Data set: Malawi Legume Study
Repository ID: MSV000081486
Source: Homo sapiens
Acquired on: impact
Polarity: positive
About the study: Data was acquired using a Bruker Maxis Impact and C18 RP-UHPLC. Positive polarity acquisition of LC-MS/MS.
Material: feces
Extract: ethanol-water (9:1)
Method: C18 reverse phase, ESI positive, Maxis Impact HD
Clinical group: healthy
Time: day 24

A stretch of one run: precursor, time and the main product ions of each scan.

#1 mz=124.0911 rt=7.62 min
m/z	INTENSITY
107.061	7
116.974	4
124.088	100

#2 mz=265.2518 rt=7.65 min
m/z	INTENSITY
81.071	19
83.087	14
93.071	8
94.072	6
95.087	11
97.104	20
109.027	6
110.103	6
121.097	10
128.124	9
135.120	28
137.137	7
139.112	10
149.136	11
151.144	10
163.150	9
177.172	6
195.105	6
247.252	18
248.241	5
265.249	100

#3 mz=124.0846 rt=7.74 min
m/z	INTENSITY
83.059	4
114.947	4
115.966	6
124.088	100

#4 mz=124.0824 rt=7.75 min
m/z	INTENSITY
83.065	100
115.963	83

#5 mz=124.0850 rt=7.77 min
m/z	INTENSITY
84.046	5
107.060	5
124.089	100

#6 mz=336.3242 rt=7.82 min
m/z	INTENSITY
81.076	39
114.084	38
125.098	27
128.147	40
151.141	22
198.187	30
210.190	35
219.087	27
238.212	40
254.264	40
277.872	31
279.277	34
282.189	21
284.306	38
317.311	43
319.217	25
319.296	100
321.274	21
336.319	70

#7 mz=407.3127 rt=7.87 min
m/z	INTENSITY
80.951	5
98.985	6
125.053	6
155.013	8
184.075	20
203.095	5
226.177	11
244.851	10
270.088	5
289.141	7
318.298	6
321.251	8
339.172	16
340.963	10
405.330	13
405.413	7
407.315	100

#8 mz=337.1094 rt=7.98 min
m/z	INTENSITY
113.136	69
134.999	61
153.161	56
186.878	58
207.208	75
246.864	81
278.179	75
317.294	53
323.929	86
335.167	64
335.204	47
335.246	100
335.310	44

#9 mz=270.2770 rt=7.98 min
m/z	INTENSITY
123.120	12
193.005	5
204.993	7
214.132	7
270.276	100

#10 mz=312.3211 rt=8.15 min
m/z	INTENSITY
83.085	10
107.965	5
125.132	6
129.092	7
137.130	6
184.886	6
193.083	5
231.121	5
241.217	5
242.842	5
252.882	4
271.250	8
271.284	9
293.181	10
310.315	8
312.325	100

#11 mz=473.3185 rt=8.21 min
m/z	INTENSITY
148.119	8
154.998	7
160.140	11
162.905	8
175.150	13
200.955	9
224.016	10
249.070	65
250.066	11
251.039	8
305.127	79
306.132	19
361.191	100
362.118	11
362.193	36
362.233	8
411.719	9
417.248	56
418.269	20
428.339	8
471.342	15
473.314	82

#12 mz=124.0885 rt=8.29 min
m/z	INTENSITY
123.090	13
123.967	3
124.087	100

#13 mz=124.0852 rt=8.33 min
m/z	INTENSITY
83.064	2
84.046	7
116.961	2
119.060	3
124.087	100

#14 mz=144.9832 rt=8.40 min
m/z	INTENSITY
103.958	4
116.970	4
121.945	10
121.966	100
131.960	4
144.981	29

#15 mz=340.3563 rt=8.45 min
m/z	INTENSITY
80.947	7
83.089	5
88.080	5
126.977	5
153.049	5
164.967	4
166.040	5
166.093	3
205.167	3
209.068	3
271.311	3
273.140	5
313.133	4
338.336	11
340.354	100

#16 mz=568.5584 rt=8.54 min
m/z	INTENSITY
184.887	15
196.175	11
206.168	11
247.217	10
247.238	9
251.248	10
255.279	9
265.240	11
265.270	18
282.273	11
283.283	12
300.288	45
301.281	11
310.821	10
311.319	9
312.333	39
480.867	11
507.514	9
550.555	11
565.560	13
566.559	23
568.562	100

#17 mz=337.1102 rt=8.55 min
m/z	INTENSITY
81.074	56
125.134	62
184.891	74
190.905	77
203.933	54
226.109	100
238.119	56
249.241	69
301.211	92
310.892	51
311.998	72
317.298	85
320.019	41
321.310	41

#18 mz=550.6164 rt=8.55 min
m/z	INTENSITY
146.114	62
185.887	51
190.897	40
195.061	58
208.897	49
216.127	53
223.145	40
248.198	35
284.810	40
297.297	36
334.986	38
344.859	42
378.406	65
427.405	51
446.710	42
462.712	38
466.005	42
507.507	35
531.320	36
547.500	44
548.051	38
548.405	100

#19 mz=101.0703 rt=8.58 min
m/z	INTENSITY
97.616	14
101.072	100

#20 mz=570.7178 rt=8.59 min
m/z	INTENSITY
90.981	9
185.128	7
200.952	8
201.999	6
208.915	6
255.151	8
282.277	40
283.283	7
285.813	8
300.143	9
300.284	35
301.293	12
312.331	9
324.774	7
335.254	8
346.801	6
402.748	6
520.541	7
567.559	16
568.429	9
568.563	100
570.715	35

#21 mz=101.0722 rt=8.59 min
m/z	INTENSITY
83.087	8
101.072	100

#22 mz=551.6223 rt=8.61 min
m/z	INTENSITY
138.089	54
161.136	48
163.000	48
164.904	54
192.892	54
196.892	50
241.938	50
281.235	50
298.306	100
298.343	92
299.345	70
310.829	48
344.793	52
459.293	50
462.320	68
516.440	58
535.493	72
535.543	58
548.402	62
548.500	92
549.310	66
549.466	58

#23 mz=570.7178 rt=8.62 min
m/z	INTENSITY
111.119	9
135.122	9
215.139	9
282.277	32
299.199	10
300.287	40
301.303	28
302.842	9
312.329	10
313.327	9
360.765	12
371.162	10
447.177	9
478.811	12
482.754	11
533.657	10
547.223	10
568.411	10
568.453	14
568.520	14
568.569	100
570.720	78

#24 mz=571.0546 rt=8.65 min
m/z	INTENSITY
109.105	9
147.009	7
169.201	7
178.963	7
206.043	8
219.154	8
282.279	17
300.287	34
312.326	10
328.315	9
357.289	7
401.000	8
496.942	11
504.436	10
506.664	9
526.177	9
531.948	10
532.720	10
555.378	7
568.356	12
568.569	86
571.057	100

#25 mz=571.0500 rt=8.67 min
m/z	INTENSITY
81.072	11
95.087	12
176.097	20
200.951	18
201.050	10
215.146	12
241.939	11
250.215	10
252.266	13
264.269	10
265.273	11
282.263	14
283.214	13
283.258	12
284.294	11
300.288	48
301.294	23
367.902	11
503.012	12
504.431	18
567.880	12
568.564	100

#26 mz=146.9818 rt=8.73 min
m/z	INTENSITY
121.965	7
122.953	6
123.966	100
132.966	5
133.960	11
146.979	26

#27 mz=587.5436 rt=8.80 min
m/z	INTENSITY
80.949	4
82.950	3
99.047	3
117.079	4
162.912	4
186.068	3
208.112	4
247.798	4
264.264	9
277.072	3
352.799	5
352.888	4
420.285	4
488.950	3
501.113	3
504.666	3
516.305	4
566.589	5
575.840	3
584.541	3
585.461	7
587.549	100

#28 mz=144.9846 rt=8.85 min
m/z	INTENSITY
121.967	100
123.965	5
131.964	19
144.983	29

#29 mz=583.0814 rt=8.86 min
m/z	INTENSITY
80.949	69
87.046	96
174.023	48
184.892	56
186.126	63
203.022	44
215.137	100
244.162	63
282.259	56
282.287	50
282.694	43
299.116	44
311.943	48
328.317	67
346.243	44
372.171	44
415.280	56
418.772	63
467.310	41
490.723	52
534.317	54
580.714	76

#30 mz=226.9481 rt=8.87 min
m/z	INTENSITY
90.980	100
117.983	9
132.082	8
134.983	9
148.074	7
158.963	17
161.960	6
163.965	9
167.111	8
172.109	7
179.976	13
182.085	6
182.893	5
184.989	7
185.055	6
199.131	6
202.975	8

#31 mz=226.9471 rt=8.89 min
m/z	INTENSITY
90.979	100
116.967	12
117.978	8
139.990	6
158.932	8
158.962	15
161.971	8
163.968	14
184.948	11
184.969	8
212.078	7

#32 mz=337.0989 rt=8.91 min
m/z	INTENSITY
105.071	5
190.901	4
254.241	4
270.074	4
321.321	4
335.124	4
335.181	7
337.104	100

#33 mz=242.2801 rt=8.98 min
m/z	INTENSITY
128.952	6
133.975	4
198.955	5
203.888	4
242.282	100

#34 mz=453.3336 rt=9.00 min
m/z	INTENSITY
90.980	2
158.958	3
184.886	2
185.132	1
185.890	2
187.035	39
188.038	2
195.094	1
216.928	3
218.126	2
218.914	3
284.807	3
285.812	1
302.758	2
302.825	1
434.408	2
435.292	2
436.409	3
450.755	1
451.264	1
451.529	2
453.332	100

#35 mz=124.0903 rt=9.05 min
m/z	INTENSITY
83.063	5
84.049	2
107.059	1
124.087	100

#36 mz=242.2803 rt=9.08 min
m/z	INTENSITY
83.087	5
85.103	5
135.080	6
148.090	5
160.048	6
176.117	6
202.134	11
242.282	100

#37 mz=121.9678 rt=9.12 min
m/z	INTENSITY
82.070	10
94.042	7
121.965	100

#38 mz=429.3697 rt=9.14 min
m/z	INTENSITY
90.977	40
91.980	7
108.989	7
135.081	8
139.107	8
161.984	9
165.090	45
167.070	7
177.089	8
184.893	9
187.148	8
190.902	9
191.108	26
203.107	7
215.184	11
226.952	31
275.203	7
289.212	10
383.376	7
414.286	7
427.305	20
429.369	100

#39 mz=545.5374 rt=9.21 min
m/z	INTENSITY
80.947	5
135.094	5
164.020	5
226.922	5
227.880	5
249.158	5
306.947	5
331.325	11
331.876	5
332.309	5
343.769	5
347.309	4
349.330	5
385.176	4
512.517	10
527.531	18
528.493	5
528.531	18
529.530	6
543.398	5
543.451	7
545.539	100

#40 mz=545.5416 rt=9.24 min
m/z	INTENSITY
107.089	4
138.051	7
190.907	5
216.897	4
219.177	5
239.938	4
258.211	5
298.350	5
331.309	13
333.330	5
359.272	6
364.745	6
388.850	5
463.058	5
501.980	6
527.533	33
528.400	5
528.533	13
529.529	11
543.414	7
543.470	5
545.542	100

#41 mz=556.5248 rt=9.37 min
m/z	INTENSITY
82.945	7
87.982	8
125.142	9
184.888	12
264.270	46
282.279	49
300.287	21
301.270	9
385.182	7
419.230	8
518.510	8
519.502	18
534.335	7
536.507	53
537.514	15
538.525	26
539.519	16
540.538	14
554.374	21
554.422	7
554.470	13
556.532	100

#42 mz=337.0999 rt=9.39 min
m/z	INTENSITY
83.087	3
87.046	4
95.048	6
147.118	4
152.006	4
165.168	4
167.108	5
182.076	3
200.949	7
204.893	4
219.135	5
230.029	4
249.163	4
250.997	4
269.857	4
271.000	3
278.120	5
278.249	4
319.251	3
332.747	7
335.135	4
337.105	100

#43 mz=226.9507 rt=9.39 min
m/z	INTENSITY
90.979	100
97.101	5
117.977	6
119.968	6
158.962	59
159.002	5
160.929	5
161.969	6
163.962	11
179.986	4
187.102	6

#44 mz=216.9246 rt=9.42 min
m/z	INTENSITY
80.952	100
90.977	20
121.087	22
134.085	15
135.054	31
177.076	15
215.088	20

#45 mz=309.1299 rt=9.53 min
m/z	INTENSITY
140.972	10
158.957	7
160.956	8
182.079	10
199.109	7
222.109	7
225.070	6
237.063	10
251.128	7
307.180	8
309.130	100

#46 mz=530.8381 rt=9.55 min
m/z	INTENSITY
90.980	13
126.972	5
147.121	8
158.965	26
226.949	100
227.940	5
229.982	5
235.013	6
243.285	5
248.996	7
257.021	8
326.920	9
346.025	5
362.947	5
387.168	5
418.804	6
419.237	5
446.961	7
478.945	9
507.358	13
513.502	11
528.359	7

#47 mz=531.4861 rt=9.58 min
m/z	INTENSITY
90.977	15
155.072	3
158.963	4
161.018	2
164.004	2
183.122	2
185.126	1
191.892	2
226.950	46
326.946	2
408.128	2
409.196	2
445.364	1
460.950	2
465.232	3
488.779	2
488.838	1
513.523	3
529.315	3
529.387	3
529.544	3
531.485	100

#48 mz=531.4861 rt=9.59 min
m/z	INTENSITY
90.978	9
101.079	2
158.964	10
160.009	1
196.874	2
226.950	34
227.958	2
228.950	2
258.003	1
304.978	1
352.795	2
465.242	3
487.356	1
499.167	1
520.456	1
521.486	2
528.389	3
528.545	2
529.284	2
529.321	3
529.550	2
531.486	100

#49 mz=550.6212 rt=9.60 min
m/z	INTENSITY
81.072	2
120.989	3
132.992	3
226.947	4
231.115	2
233.097	2
247.858	2
264.269	3
280.991	2
296.325	3
298.343	11
299.291	3
316.844	3
318.749	3
339.275	3
346.858	2
385.142	3
405.257	2
414.289	2
536.547	3
548.494	5
550.629	100

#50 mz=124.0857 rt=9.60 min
m/z	INTENSITY
82.942	1
83.062	1
98.107	1
107.060	1
124.087	100

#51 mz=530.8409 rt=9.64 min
m/z	INTENSITY
90.978	27
158.964	23
173.026	5
177.113	6
186.887	4
188.974	4
226.877	7
226.950	100
227.953	11
258.004	6
287.969	5
294.935	8
296.870	6
329.163	5
337.093	5
394.119	4
464.433	5
465.228	5
470.972	5
475.344	5
513.527	6
530.841	5

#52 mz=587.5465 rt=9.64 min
m/z	INTENSITY
158.967	19
216.897	10
227.748	10
229.136	10
246.975	8
264.268	53
265.263	12
265.285	8
266.254	11
282.275	17
284.817	12
309.215	9
323.992	9
344.809	10
418.962	9
422.149	8
450.265	11
565.384	10
570.538	11
571.518	16
585.407	13
587.545	100

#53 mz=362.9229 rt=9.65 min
m/z	INTENSITY
90.977	54
95.087	4
98.026	11
123.047	5
126.028	5
135.001	6
158.963	47
159.011	7
226.950	100
229.073	4
242.133	5
266.958	5
281.034	5
305.143	4
307.072	6
322.959	4
357.976	5
360.999	5
361.140	22
361.180	10
361.217	6

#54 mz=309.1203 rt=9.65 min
m/z	INTENSITY
135.091	46
149.138	60
158.970	74
172.040	54
174.935	57
184.890	91
193.155	71
193.199	69
196.098	57
205.077	63
229.110	100
241.108	63
242.849	63
307.145	66

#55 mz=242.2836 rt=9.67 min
m/z	INTENSITY
77.007	2
85.103	12
90.977	1
107.963	4
135.116	3
148.118	2
157.056	2
173.109	2
242.282	100

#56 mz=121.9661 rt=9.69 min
m/z	INTENSITY
82.068	12
94.065	11
95.062	7
105.070	6
106.064	6
121.967	100

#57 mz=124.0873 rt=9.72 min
m/z	INTENSITY
83.065	3
84.050	1
107.063	1
124.087	100

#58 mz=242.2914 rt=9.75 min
m/z	INTENSITY
85.104	53
107.084	47
107.967	66
123.093	60
160.083	55
174.010	100
175.000	38
197.990	38
200.115	53

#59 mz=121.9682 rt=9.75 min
m/z	INTENSITY
83.064	6
116.980	9
118.960	7
121.968	100

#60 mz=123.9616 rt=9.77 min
m/z	INTENSITY
83.064	65
121.049	35
123.962	100

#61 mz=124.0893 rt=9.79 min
m/z	INTENSITY
84.046	1
124.088	100

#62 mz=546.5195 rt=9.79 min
m/z	INTENSITY
121.104	22
139.071	22
242.850	28
252.262	28
264.266	100
266.984	21
276.921	25
298.343	51
308.880	21
321.297	28
337.099	25
344.225	30
359.074	21
359.110	22
362.030	37
366.093	21
408.968	31
437.004	27
528.515	38
529.724	33
529.994	21
544.494	36

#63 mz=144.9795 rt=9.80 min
m/z	INTENSITY
121.966	100
123.966	5
131.961	11
144.980	25
